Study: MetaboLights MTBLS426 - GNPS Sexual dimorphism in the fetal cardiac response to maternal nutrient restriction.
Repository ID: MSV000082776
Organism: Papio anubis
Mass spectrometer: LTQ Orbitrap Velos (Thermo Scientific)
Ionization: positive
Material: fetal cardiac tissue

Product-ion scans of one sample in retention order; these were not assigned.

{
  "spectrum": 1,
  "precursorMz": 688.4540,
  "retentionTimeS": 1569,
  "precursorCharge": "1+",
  "m_z": [184.040,397.333,415.448,483.678,503.546,505.508,530.505,547.579,626.736,628.226,629.535,638.868,653.541,656.585,662.472,670.717,671.680,678.910,679.819],
  "RelativeIntensity": [1.00,0.08,0.07,0.03,0.06,0.03,0.03,0.12,0.03,0.08,0.09,0.03,0.12,0.04,0.04,0.25,0.24,0.03,0.04]
}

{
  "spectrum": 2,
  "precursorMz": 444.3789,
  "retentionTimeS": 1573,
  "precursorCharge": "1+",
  "m_z": [121.105,175.139,201.225,239.232,304.288,310.364,324.384,345.301,350.373,363.357,370.261,371.401,374.452,381.378,384.420,385.995,399.325,403.317,427.431,429.341,434.517,435.934],
  "RelativeIntensity": [0.17,0.13,0.13,0.12,0.12,0.26,0.12,0.25,0.11,0.21,0.12,0.15,0.18,0.16,0.12,0.47,0.20,0.23,1.00,0.44,0.16,0.21]
}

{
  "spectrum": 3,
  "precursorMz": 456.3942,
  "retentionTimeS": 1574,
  "m_z": [195.097,242.292,257.203,269.287,271.332,284.279,285.347,294.368,297.325,298.254,299.318,312.336,313.314,326.376,327.298,340.299,397.387,398.360,425.976,427.029,438.320,439.402],
  "RelativeIntensity": [0.14,0.10,0.11,0.08,0.12,0.18,0.19,0.29,0.10,0.13,0.26,0.38,0.15,0.13,0.08,0.12,1.00,0.12,0.30,0.14,0.38,0.20]
}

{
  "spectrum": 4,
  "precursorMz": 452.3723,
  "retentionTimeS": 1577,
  "m_z": [111.109,139.096,157.077,189.192,210.167,258.243,273.314,283.307,291.303,298.697,387.408,389.432,392.379,393.413,394.404,400.492,407.481,411.372,416.361,427.188,430.941,434.504],
  "RelativeIntensity": [0.05,0.07,0.06,0.06,0.07,0.11,0.21,0.07,0.26,0.06,0.05,0.05,0.13,1.00,0.17,0.10,0.10,0.14,0.06,0.09,0.09,0.83]
}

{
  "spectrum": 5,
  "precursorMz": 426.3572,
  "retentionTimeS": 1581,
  "m_z": [265.288,269.151,283.280,297.219,311.259,325.346,365.350,366.306,367.318,368.385,384.333,408.420,409.492],
  "RelativeIntensity": [0.12,0.03,0.04,0.07,0.05,0.04,0.07,1.00,0.72,0.04,0.05,0.12,0.07]
}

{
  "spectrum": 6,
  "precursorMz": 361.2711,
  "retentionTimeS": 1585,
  "m_z": [115.916,181.204,268.309,352.668,361.272],
  "RelativeIntensity": [0.01,0.01,0.01,0.01,1.00]
}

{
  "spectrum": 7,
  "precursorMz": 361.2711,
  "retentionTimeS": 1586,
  "m_z": [123.075,141.093,151.127,153.192,155.041,193.037,196.998,201.222,211.194,227.263,259.095,262.137,264.850,281.181,283.159,301.173,302.289,303.272,320.256,332.345,343.234,344.304],
  "RelativeIntensity": [0.36,0.21,0.18,0.25,0.28,0.30,0.16,0.13,0.24,0.16,0.14,0.43,0.20,0.26,0.18,0.55,0.17,0.17,0.33,0.15,1.00,0.65]
}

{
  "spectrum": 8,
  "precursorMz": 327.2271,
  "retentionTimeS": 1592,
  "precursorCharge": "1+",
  "m_z": [98.869,109.063,121.974,133.115,155.035,177.179,197.079,215.055,221.273,224.128,251.010,253.256,267.192,268.246,271.334,281.326,284.691,291.110,294.294,299.328,309.336,310.384],
  "RelativeIntensity": [0.10,0.13,0.11,0.13,0.08,0.13,0.09,0.08,0.08,0.12,0.98,0.23,0.55,0.09,0.23,0.86,0.27,0.16,0.09,0.25,1.00,0.19]
}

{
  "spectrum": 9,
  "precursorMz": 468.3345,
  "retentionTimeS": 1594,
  "m_z": [294.316,295.319,296.322,312.326,313.330,314.333,393.296,394.299,449.322,450.325,468.335],
  "RelativeIntensity": [0.59,0.50,1.00,0.24,0.23,0.58,0.08,0.19,0.07,0.68,0.96]
}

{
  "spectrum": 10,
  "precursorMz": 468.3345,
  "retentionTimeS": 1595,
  "m_z": [296.359,313.352,314.369,425.352,448.517,449.455,450.406,451.438],
  "RelativeIntensity": [0.03,0.14,0.21,0.05,0.04,0.36,1.00,0.07]
}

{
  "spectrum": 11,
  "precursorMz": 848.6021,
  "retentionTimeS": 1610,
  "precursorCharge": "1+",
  "m_z": [184.072,341.380,608.570,676.561,707.591,716.695,730.585,760.559,780.631,789.634,798.622,812.706,816.668,830.616,831.479],
  "RelativeIntensity": [0.17,0.05,0.05,0.71,0.08,0.04,1.00,0.08,0.23,0.07,0.81,0.30,0.46,0.79,0.06]
}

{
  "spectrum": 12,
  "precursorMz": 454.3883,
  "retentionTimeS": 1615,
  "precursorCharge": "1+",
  "m_z": [156.909,163.136,167.139,177.138,181.151,195.164,223.238,227.083,241.105,255.105,269.149,275.249,283.161,293.277,297.211,311.223,325.233,339.294,353.365,395.349,436.323,437.417],
  "RelativeIntensity": [0.06,0.05,0.04,0.04,0.04,0.04,0.04,0.06,0.09,0.25,0.27,0.20,0.27,0.41,0.31,0.33,0.25,0.19,0.06,1.00,0.06,0.05]
}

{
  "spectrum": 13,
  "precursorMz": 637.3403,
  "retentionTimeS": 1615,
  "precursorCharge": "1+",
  "m_z": [165.031,184.074,241.062,297.125,337.025,353.188,393.087,525.166,525.229,581.218,581.291,637.345],
  "RelativeIntensity": [0.13,0.04,0.07,0.14,0.04,1.00,0.12,0.17,0.20,0.34,0.78,0.89]
}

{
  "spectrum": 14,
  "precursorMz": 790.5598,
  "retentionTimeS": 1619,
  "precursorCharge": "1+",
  "m_z": [183.995,605.673,649.619,754.625,772.660,773.685],
  "RelativeIntensity": [0.16,1.00,0.06,0.17,0.81,0.04]
}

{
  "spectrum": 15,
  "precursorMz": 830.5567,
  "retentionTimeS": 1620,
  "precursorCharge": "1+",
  "m_z": [183.974,311.266,339.351,443.442,496.394,618.461,653.605,674.591,689.559,770.094,771.587,794.651,798.852,812.591,813.674],
  "RelativeIntensity": [0.23,0.55,0.03,0.04,0.03,0.03,0.05,0.04,0.10,0.03,0.05,0.25,0.05,1.00,0.54]
}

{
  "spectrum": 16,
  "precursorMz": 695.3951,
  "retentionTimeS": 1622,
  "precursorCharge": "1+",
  "m_z": [184.141,201.055,251.247,410.361,454.316,497.378,536.980,571.147,578.549,579.627,597.581,607.439,618.674,621.667,635.483,636.568,637.518,649.587,652.574,667.428,677.380,687.133],
  "RelativeIntensity": [0.39,0.07,0.09,0.13,0.09,0.09,0.10,0.09,0.18,0.11,0.27,0.11,0.10,0.10,0.52,0.20,1.00,0.08,0.15,0.08,0.57,0.29]
}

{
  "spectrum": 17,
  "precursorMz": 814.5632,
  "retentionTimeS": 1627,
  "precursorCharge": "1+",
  "m_z": [184.009,574.469,673.648,674.588,714.633,755.631,778.711,796.666,797.705],
  "RelativeIntensity": [0.19,0.05,0.11,0.08,0.10,0.07,0.11,1.00,0.07]
}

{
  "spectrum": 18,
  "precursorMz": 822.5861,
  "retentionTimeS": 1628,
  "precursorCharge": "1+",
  "m_z": [184.094,650.549,704.579,754.637,772.699,786.764,790.749,804.701],
  "RelativeIntensity": [0.15,0.54,1.00,0.15,0.75,0.14,0.45,0.48]
}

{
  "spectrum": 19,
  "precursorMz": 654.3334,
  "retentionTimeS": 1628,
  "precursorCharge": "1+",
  "m_z": [161.036,215.145,256.083,311.141,312.145,337.025,338.193,354.192,367.204,368.205,385.212,391.100,391.177,393.087,447.167,448.172,542.209,585.253,597.274,598.277,637.305,654.339],
  "RelativeIntensity": [0.02,0.01,0.01,0.03,0.02,0.03,0.03,0.02,0.04,0.07,0.01,0.01,0.01,0.08,0.02,0.04,0.03,0.01,0.04,0.23,0.21,1.00]
}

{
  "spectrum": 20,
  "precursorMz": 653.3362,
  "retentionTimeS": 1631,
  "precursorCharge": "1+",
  "m_z": [337.200,353.411,367.354,385.425,391.179,397.217,447.283,541.281,597.394,598.402,610.612,621.568,635.523,636.586],
  "RelativeIntensity": [0.03,0.04,0.08,0.03,0.04,0.04,0.06,0.06,1.00,0.12,0.05,0.06,0.05,0.05]
}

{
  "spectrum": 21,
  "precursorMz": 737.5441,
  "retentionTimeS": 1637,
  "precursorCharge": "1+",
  "m_z": [184.031,225.063,449.429,467.424,481.449,495.459,596.694,705.628,719.644,720.649],
  "RelativeIntensity": [0.35,0.04,0.17,1.00,0.04,0.04,0.05,0.08,0.56,0.04]
}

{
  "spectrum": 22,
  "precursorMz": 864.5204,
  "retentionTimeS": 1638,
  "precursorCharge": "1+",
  "m_z": [184.141,341.269,439.524,464.427,533.451,545.576,559.478,563.530,571.486,577.485,656.502,668.494,674.490,686.594,704.580,723.549,746.538,805.673,814.692,828.665,832.757,846.608],
  "RelativeIntensity": [0.11,0.44,0.13,0.11,0.60,0.18,0.19,0.39,0.18,0.34,0.18,0.17,0.15,0.31,0.36,0.55,0.10,0.13,0.09,0.25,0.14,1.00]
}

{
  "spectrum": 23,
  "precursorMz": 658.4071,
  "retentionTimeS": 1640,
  "m_z": [184.049,390.383,517.459,615.459,640.474,641.607],
  "RelativeIntensity": [0.05,0.05,1.00,0.06,0.97,0.13]
}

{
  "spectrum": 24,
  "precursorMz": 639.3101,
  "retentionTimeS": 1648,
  "m_z": [329.156,355.305,372.200,394.179,414.154,423.422,498.492,516.597,526.245,527.259,554.179,579.760,580.529,581.654,582.518,583.274,586.595,595.383,596.340,621.506,622.366,630.658],
  "RelativeIntensity": [0.09,0.15,0.08,0.34,0.09,0.12,0.14,0.08,0.09,0.08,0.15,0.15,0.08,0.17,0.14,1.00,0.13,0.17,0.18,0.74,0.09,0.57]
}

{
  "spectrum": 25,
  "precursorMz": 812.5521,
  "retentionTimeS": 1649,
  "m_z": [184.074,572.391,627.697,653.776,671.530,688.724,725.795,753.643,776.745,794.693,795.735],
  "RelativeIntensity": [0.21,0.08,0.08,0.03,0.16,0.03,0.04,0.17,0.09,1.00,0.03]
}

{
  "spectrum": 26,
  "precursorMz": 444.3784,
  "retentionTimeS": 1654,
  "m_z": [185.186,188.165,231.252,295.268,312.360,326.392,336.300,337.687,344.422,374.392,384.187,385.395,397.424,398.444,402.168,416.425,425.852,426.472,427.443,429.203,435.394,436.198],
  "RelativeIntensity": [0.06,0.08,0.09,0.11,0.07,0.07,0.08,0.07,0.07,0.07,0.10,0.14,0.07,0.10,0.16,0.08,0.13,1.00,0.61,0.24,0.12,0.14]
}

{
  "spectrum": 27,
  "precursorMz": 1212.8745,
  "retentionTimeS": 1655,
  "m_z": [309.212,325.191,341.368,385.452,441.396,575.429,617.544,799.732,857.901,913.474,943.558,1149.990,1159.763,1192.961,1195.225,1196.092],
  "RelativeIntensity": [0.08,0.03,0.04,0.10,0.07,0.03,0.04,0.04,0.04,0.05,0.04,0.03,0.03,0.04,0.18,1.00]
}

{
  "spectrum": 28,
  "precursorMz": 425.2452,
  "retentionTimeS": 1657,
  "m_z": [111.052,147.137,149.042,189.004,267.212,279.173,295.130,313.187,322.348,327.359,349.312,351.838,365.268,366.276,367.250,369.205,396.778,398.924,404.932,407.385,408.395,416.416],
  "RelativeIntensity": [0.31,0.31,0.49,0.07,0.21,0.13,0.10,0.19,0.10,0.14,0.08,0.06,1.00,0.12,0.11,0.07,0.07,0.06,0.07,0.59,0.44,0.08]
}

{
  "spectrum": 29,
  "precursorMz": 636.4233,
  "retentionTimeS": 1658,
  "m_z": [184.074,495.508,581.352,618.497],
  "RelativeIntensity": [0.03,0.29,1.00,0.59]
}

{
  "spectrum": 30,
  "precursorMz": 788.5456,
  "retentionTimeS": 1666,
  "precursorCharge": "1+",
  "m_z": [183.992,548.499,603.770,647.442,730.797,770.665,771.752],
  "RelativeIntensity": [0.30,0.04,0.12,0.05,0.04,1.00,0.05]
}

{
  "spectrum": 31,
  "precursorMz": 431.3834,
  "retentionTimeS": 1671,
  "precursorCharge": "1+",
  "m_z": [98.984,208.953,311.294,312.298,343.013],
  "RelativeIntensity": [0.33,0.08,0.37,1.00,0.05]
}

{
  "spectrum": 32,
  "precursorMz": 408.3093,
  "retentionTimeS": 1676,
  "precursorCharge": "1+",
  "m_z": [123.092,136.003,137.052,149.072,163.127,217.244,221.218,222.172,249.198,250.177,266.224,273.294,294.235,302.300,305.220,362.395,363.310,366.393,390.362,391.430,399.084,399.894],
  "RelativeIntensity": [0.14,0.61,0.18,0.53,0.20,0.19,0.70,0.21,0.26,0.80,0.29,0.33,0.14,0.19,0.36,0.76,0.87,0.15,1.00,0.93,0.27,0.17]
}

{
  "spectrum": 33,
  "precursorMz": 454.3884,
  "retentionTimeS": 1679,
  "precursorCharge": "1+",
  "m_z": [156.947,167.160,195.155,227.169,241.121,255.106,269.124,275.237,283.220,293.232,297.193,298.349,311.201,325.294,339.225,353.331,394.408,395.354,396.393,436.485,437.392],
  "RelativeIntensity": [0.07,0.03,0.06,0.04,0.11,0.18,0.19,0.17,0.21,0.33,0.19,0.04,0.23,0.18,0.15,0.06,0.04,1.00,0.06,0.09,0.08]
}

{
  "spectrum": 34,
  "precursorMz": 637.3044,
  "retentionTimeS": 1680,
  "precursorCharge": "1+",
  "m_z": [581.307,582.322,583.409,620.445,621.580],
  "RelativeIntensity": [0.14,1.00,0.05,0.05,0.20]
}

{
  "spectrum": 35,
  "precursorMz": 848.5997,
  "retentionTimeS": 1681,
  "m_z": [183.959,341.396,392.326,663.559,675.385,676.514,707.632,730.550,780.719,798.647,812.612,816.655,830.617],
  "RelativeIntensity": [0.16,0.04,0.06,0.03,0.03,0.52,0.06,1.00,0.18,0.85,0.22,0.41,0.60]
}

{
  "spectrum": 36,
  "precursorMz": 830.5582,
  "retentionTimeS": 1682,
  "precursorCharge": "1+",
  "m_z": [184.004,341.349,477.439,590.452,660.576,671.680,674.534,689.680,690.579,742.642,771.571,794.641,796.791,798.651,812.614],
  "RelativeIntensity": [0.22,0.04,0.04,0.04,0.05,0.04,0.25,0.21,0.12,0.11,0.03,0.30,0.04,0.04,1.00]
}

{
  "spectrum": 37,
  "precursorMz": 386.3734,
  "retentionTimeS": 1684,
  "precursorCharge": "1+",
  "m_z": [174.106,214.262,216.178,219.130,254.191,267.291,269.099,272.296,283.140,300.286,312.890,325.395,326.326,327.296,328.235,329.167,340.353,341.253,369.345,370.058,377.845,379.278],
  "RelativeIntensity": [0.06,0.05,0.05,0.07,0.05,0.08,0.07,0.04,0.07,0.07,0.12,1.00,0.32,0.11,0.08,0.13,0.09,0.24,0.58,0.08,0.05,0.04]
}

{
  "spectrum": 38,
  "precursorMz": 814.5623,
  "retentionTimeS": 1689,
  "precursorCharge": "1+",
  "m_z": [184.027,574.397,629.743,655.667,673.768,674.571,714.625,755.592,778.812,796.671,797.690],
  "RelativeIntensity": [0.20,0.07,0.04,0.05,0.15,0.09,0.15,0.09,0.12,1.00,0.07]
}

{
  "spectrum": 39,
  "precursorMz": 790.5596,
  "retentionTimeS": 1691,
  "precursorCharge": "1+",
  "m_z": [183.973,605.017,605.651,649.548,660.573,690.617,731.598,754.704,772.618,773.732],
  "RelativeIntensity": [0.21,0.03,0.92,0.05,0.04,0.08,0.03,0.12,1.00,0.03]
}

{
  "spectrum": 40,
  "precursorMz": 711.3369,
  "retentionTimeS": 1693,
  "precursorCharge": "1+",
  "m_z": [184.187,369.261,447.258,610.486,613.873,651.466,653.345,669.543,679.699,689.000,693.711,694.530],
  "RelativeIntensity": [0.03,0.22,0.09,0.05,0.04,0.08,1.00,0.04,0.04,0.06,0.09,0.03]
}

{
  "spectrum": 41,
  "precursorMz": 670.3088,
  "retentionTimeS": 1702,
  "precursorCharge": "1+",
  "m_z": [184.073,364.444,529.626,613.780,614.478,652.523,653.469],
  "RelativeIntensity": [0.06,0.04,0.05,0.09,0.13,0.23,1.00]
}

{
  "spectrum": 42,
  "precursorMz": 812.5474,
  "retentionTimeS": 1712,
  "m_z": [184.030,629.514,653.701,671.419,753.654,754.578,769.501,776.663,794.606,795.679],
  "RelativeIntensity": [0.18,0.03,0.03,0.08,0.22,0.04,0.04,0.07,1.00,0.06]
}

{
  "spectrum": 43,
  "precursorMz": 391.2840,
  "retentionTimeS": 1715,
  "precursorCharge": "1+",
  "m_z": [113.131,148.963,167.025,195.214,279.175,305.227,317.310,331.349,349.167,373.406,374.340],
  "RelativeIntensity": [0.21,1.00,0.34,0.03,0.81,0.03,0.04,0.07,0.03,0.24,0.03]
}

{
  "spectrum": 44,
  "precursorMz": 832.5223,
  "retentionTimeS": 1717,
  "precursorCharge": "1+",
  "m_z": [184.095,341.356,464.445,492.436,573.514,591.590,655.564,673.599,676.618,691.688,696.669,714.495,744.682,753.609,773.645,778.758,780.769,796.635,797.660,798.688,814.040,814.680],
  "RelativeIntensity": [0.10,0.14,0.06,0.05,0.39,0.12,0.10,0.19,0.04,0.26,0.09,0.06,0.09,0.04,0.04,0.05,0.08,0.32,0.04,0.21,0.06,1.00]
}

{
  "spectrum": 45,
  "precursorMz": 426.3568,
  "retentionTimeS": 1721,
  "m_z": [113.122,181.163,209.240,247.279,255.153,265.320,269.236,273.181,283.329,297.315,311.372,313.357,366.415,367.298,368.374,370.375,381.465,390.482,391.302,408.327,409.433,416.442],
  "RelativeIntensity": [0.04,0.14,0.04,0.16,0.11,0.25,0.18,0.08,0.31,0.15,0.14,0.05,0.15,1.00,0.09,0.19,0.11,0.15,0.06,0.46,0.31,0.07]
}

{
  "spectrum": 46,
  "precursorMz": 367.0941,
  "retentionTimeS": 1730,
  "m_z": [129.045,153.020,163.022,193.188,224.227,237.194,264.305,275.807,289.189,291.187,299.346,305.227,306.260,307.184,309.011,321.339,322.661,325.378,331.407,340.119,349.248,350.253],
  "RelativeIntensity": [0.04,0.04,0.05,0.11,0.06,0.06,0.06,0.04,0.12,0.05,0.07,0.06,0.09,0.70,0.94,0.09,0.12,0.13,0.21,0.31,1.00,0.09]
}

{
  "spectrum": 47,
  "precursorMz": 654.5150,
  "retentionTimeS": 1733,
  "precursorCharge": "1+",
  "m_z": [311.343,312.335,637.595,638.585],
  "RelativeIntensity": [0.24,0.32,0.06,1.00]
}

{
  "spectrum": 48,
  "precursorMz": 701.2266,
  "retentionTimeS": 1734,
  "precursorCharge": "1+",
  "m_z": [377.066,433.187,589.207,645.288,646.268],
  "RelativeIntensity": [0.14,0.14,0.14,1.00,0.04]
}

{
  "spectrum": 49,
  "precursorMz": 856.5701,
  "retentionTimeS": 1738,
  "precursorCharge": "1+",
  "m_z": [183.957,671.779,697.694,698.696,700.527,715.677,716.627,733.468,738.640,762.772,768.616,795.604,796.737,797.715,798.686,804.510,813.611,820.727,824.639,826.370,838.600,847.985],
  "RelativeIntensity": [0.21,0.09,0.05,0.05,0.34,0.21,0.08,0.05,0.04,0.04,0.14,0.07,0.04,0.39,0.05,0.07,0.10,0.33,0.05,0.07,1.00,0.04]
}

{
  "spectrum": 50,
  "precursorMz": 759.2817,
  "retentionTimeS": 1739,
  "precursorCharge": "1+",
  "m_z": [184.075,368.349,427.775,499.402,524.403,574.750,585.043,605.673,612.445,613.634,618.710,619.549,624.610,639.729,681.472,686.190,699.485,700.672,707.557,715.822,729.521,741.572],
  "RelativeIntensity": [0.48,0.15,0.10,0.11,0.11,0.18,0.17,0.25,0.14,0.15,0.43,0.12,0.15,0.12,0.12,0.12,0.26,0.26,0.16,0.13,0.11,1.00]
}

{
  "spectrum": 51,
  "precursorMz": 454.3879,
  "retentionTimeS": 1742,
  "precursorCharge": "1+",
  "m_z": [163.061,181.039,223.170,241.194,251.159,255.284,269.225,275.333,283.217,284.250,293.271,297.226,311.336,325.347,326.190,339.333,353.384,394.200,395.413,396.358,436.323,437.452],
  "RelativeIntensity": [0.04,0.04,0.05,0.07,0.06,0.12,0.13,0.16,0.12,0.06,0.31,0.17,0.13,0.09,0.05,0.14,0.04,0.08,1.00,0.25,0.23,0.24]
}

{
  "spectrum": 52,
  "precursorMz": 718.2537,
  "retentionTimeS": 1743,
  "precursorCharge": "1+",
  "m_z": [184.090,295.301,451.178,507.592,520.414,533.682,567.556,577.662,595.443,598.630,607.645,657.658,658.577,659.900,675.499,686.471,687.087,700.584,701.439],
  "RelativeIntensity": [0.36,0.04,0.07,0.05,0.03,0.04,0.04,0.11,0.03,0.03,0.03,0.04,0.09,0.08,0.07,0.14,0.06,0.24,1.00]
}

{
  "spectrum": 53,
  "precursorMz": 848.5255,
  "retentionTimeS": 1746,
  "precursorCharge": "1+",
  "m_z": [184.077,341.397,392.347,517.560,533.499,563.494,571.573,663.722,671.710,676.536,688.665,689.714,694.611,707.712,712.529,730.567,750.603,780.699,798.693,812.739,816.707,830.630],
  "RelativeIntensity": [0.21,0.09,0.16,0.05,0.06,0.05,0.05,0.10,0.06,1.00,0.10,0.08,0.05,0.12,0.07,0.45,0.05,0.26,0.68,0.29,0.36,0.90]
}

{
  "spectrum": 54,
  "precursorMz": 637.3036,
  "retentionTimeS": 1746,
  "m_z": [184.073,337.023,393.086,469.118,525.179,581.243,637.305],
  "RelativeIntensity": [0.07,0.12,0.24,0.06,0.43,1.00,0.32]
}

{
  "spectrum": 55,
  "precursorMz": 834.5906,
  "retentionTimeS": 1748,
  "m_z": [184.002,466.548,574.546,649.647,651.691,657.649,662.543,664.649,675.647,678.519,693.654,716.650,734.639,747.441,775.451,780.636,790.487,791.711,798.648,800.684,802.790,816.610],
  "RelativeIntensity": [0.13,0.03,0.03,0.05,0.04,0.04,0.04,0.07,0.11,0.06,0.09,0.12,0.03,0.08,0.19,0.06,0.03,0.04,0.25,0.09,0.04,1.00]
}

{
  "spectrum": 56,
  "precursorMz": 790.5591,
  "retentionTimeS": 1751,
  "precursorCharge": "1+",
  "m_z": [184.020,605.718,650.586,660.607,690.630,754.703,772.706,773.476],
  "RelativeIntensity": [0.24,0.36,0.04,0.04,0.04,0.11,1.00,0.04]
}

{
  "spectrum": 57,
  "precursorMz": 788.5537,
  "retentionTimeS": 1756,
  "m_z": [184.077,307.309,364.425,425.419,603.662,647.732,752.590,754.553,770.675,771.707],
  "RelativeIntensity": [0.31,0.03,0.05,0.03,0.12,0.09,0.03,0.05,1.00,0.05]
}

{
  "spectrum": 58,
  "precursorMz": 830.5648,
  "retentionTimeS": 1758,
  "m_z": [184.088,341.348,564.377,590.358,640.605,653.657,658.059,671.709,674.685,680.635,684.668,689.767,690.720,712.622,742.685,762.736,771.705,780.740,794.794,796.768,798.828,812.680],
  "RelativeIntensity": [0.20,0.07,0.04,0.05,0.05,0.05,0.04,0.11,0.05,0.14,0.04,0.27,0.04,0.06,0.09,0.06,0.13,0.10,0.19,0.05,0.11,1.00]
}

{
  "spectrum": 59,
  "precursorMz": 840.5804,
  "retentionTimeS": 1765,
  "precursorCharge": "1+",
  "m_z": [184.079,574.560,600.487,655.667,657.656,699.766,726.750,753.601,754.519,781.639,797.750,804.779,822.718],
  "RelativeIntensity": [0.07,0.04,0.04,0.30,0.03,0.14,0.03,0.04,0.03,0.40,0.10,0.09,1.00]
}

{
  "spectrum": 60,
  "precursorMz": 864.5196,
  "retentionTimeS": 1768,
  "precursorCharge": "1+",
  "m_z": [95.085,121.065,149.059,163.075,167.070,184.073,187.075,205.083,231.101,310.310,341.305,395.316,439.342,533.383,545.383,559.391,563.392,571.400,681.510,686.647,768.868,805.470],
  "RelativeIntensity": [0.04,0.06,0.10,0.14,0.04,1.00,0.08,0.05,0.04,0.10,0.54,0.25,0.13,0.11,0.10,0.04,0.25,0.04,0.12,0.04,0.03,0.04]
}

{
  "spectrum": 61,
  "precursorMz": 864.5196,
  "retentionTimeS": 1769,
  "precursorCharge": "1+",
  "m_z": [341.347,439.452,533.612,545.505,559.626,563.493,571.528,577.574,602.501,656.585,668.536,674.572,686.532,694.521,700.487,704.586,712.541,718.628,723.627,805.694,832.716,846.649],
  "RelativeIntensity": [0.60,0.23,0.65,0.24,0.24,0.28,0.43,0.35,0.08,0.26,0.23,0.10,0.11,0.23,0.10,0.16,0.12,0.10,0.44,0.16,0.11,1.00]
}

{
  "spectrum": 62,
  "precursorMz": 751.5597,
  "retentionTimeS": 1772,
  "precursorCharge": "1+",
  "m_z": [184.080,225.117,463.408,467.472,481.410,495.438,627.561,733.674],
  "RelativeIntensity": [0.27,0.06,0.19,0.04,1.00,0.04,0.04,0.65]
}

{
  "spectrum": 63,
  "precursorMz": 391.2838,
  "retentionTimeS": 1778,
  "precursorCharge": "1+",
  "m_z": [113.104,148.993,167.003,261.164,279.171,331.409,373.316,374.350],
  "RelativeIntensity": [0.27,1.00,0.27,0.08,0.87,0.04,0.15,0.06]
}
